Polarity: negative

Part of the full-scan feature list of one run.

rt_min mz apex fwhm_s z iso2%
5.17 533.161 2.3e2 5 - -
5.17 547.143 1.0e2 6 - -
5.19 248.938 2.8e1 13 - -
5.20 775.239 5.7e2 7 1 12
5.22 801.183 3.4e2 3 - -
5.22 831.171 4.3e1 7 - -
5.24 819.186 2.5e1 10 - -
5.25 552.176 5.3e1 7 - -
5.27 463.092 1.6e3 4 - -
5.27 464.085 1.5e3 4 - -
5.27 478.086 7.6e2 4 - -
5.29 480.087 1.1e2 5 - -
5.31 471.184 2.3e2 3 - -
5.31 965.263 1.3e2 9 1 -
5.31 551.169 8.0e1 5 - -
5.32 146.896 3.0e1 17 - -
5.32 144.895 2.7e1 41 - -
5.36 498.154 2.3e3 4 - -
5.36 997.322 3.9e2 3 1 23
5.36 600.082 2.1e2 3 - -
5.36 500.157 2.1e2 4 - -
5.36 439.146 1.5e2 4 - -
5.36 534.137 1.4e2 5 - -
5.36 554.078 1.2e2 3 - -
5.36 643.053 1.0e2 3 - -
5.36 638.053 8.9e1 3 - -
5.36 915.251 3.8e1 3 - -
5.37 895.329 4.9e1 5 - -
5.39 812.146 4.4e1 8 - -
5.41 713.240 9.1e2 7 1 12
5.41 769.167 8.6e1 8 - -
5.42 923.290 2.9e1 11 1 -
5.44 725.202 1.0e3 4 - -
5.44 533.163 2.2e2 5 1 -
5.44 727.210 1.4e2 3 1 -
5.44 781.122 9.8e1 3 1 -
5.44 191.031 3.4e1 6 - -
5.49 499.174 2.8e1 3 - -
5.53 164.892 3.4e1 23 - -
5.56 451.067 2.4e2 3 - -
